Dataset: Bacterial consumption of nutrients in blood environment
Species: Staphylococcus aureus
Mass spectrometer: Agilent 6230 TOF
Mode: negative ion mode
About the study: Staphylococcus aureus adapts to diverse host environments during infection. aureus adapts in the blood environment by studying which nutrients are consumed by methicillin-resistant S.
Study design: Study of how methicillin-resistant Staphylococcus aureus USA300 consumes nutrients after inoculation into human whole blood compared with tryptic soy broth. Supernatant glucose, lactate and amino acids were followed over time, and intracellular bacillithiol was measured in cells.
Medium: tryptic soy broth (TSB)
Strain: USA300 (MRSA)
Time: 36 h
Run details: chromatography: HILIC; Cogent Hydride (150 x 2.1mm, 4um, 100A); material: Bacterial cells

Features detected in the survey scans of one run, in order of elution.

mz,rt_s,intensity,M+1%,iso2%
373.207,682,2.5e4,-,-
695.300,682,2.1e4,48,-
590.332,682,1.4e4,-,-
880.388,682,1.0e4,-,-
611.293,682,6.2e3,-,-
629.308,683,5.2e4,-,-
212.020,683,1.2e4,-,-
582.296,683,8.0e3,-,-
736.385,683,7.7e3,59,-
704.337,683,6.5e3,-,-
222.048,684,3.2e4,13,-
396.188,684,1.8e4,-,-
718.306,684,1.8e4,-,-
338.096,684,1.8e4,-,-
414.143,684,1.5e4,-,-
290.036,684,1.1e4,-,-
253.986,684,1.1e4,-,-
1120.952,684,7.2e3,102,-
762.347,685,4.3e4,-,-
705.372,685,1.5e4,44,-
592.288,685,8.6e3,-,-
823.351,685,8.3e3,-,-
475.214,685,7.2e3,-,-
531.277,686,4.6e4,34,-
224.102,686,2.4e4,-,-
768.341,686,2.3e4,46,-
637.330,686,1.6e4,-,-
722.359,686,1.0e4,-,-
802.388,686,8.8e3,-,-
553.369,687,4.4e4,-,-
834.416,687,3.9e4,47,-
494.271,687,3.2e4,-,-
578.327,687,2.1e4,-,-
455.220,687,2.0e4,-,-
564.311,687,1.9e4,-,-
643.325,687,1.9e4,-,-
267.144,687,1.6e4,-,-
625.319,687,1.3e4,-,-
587.322,687,1.2e4,-,-
682.345,687,1.2e4,-,-
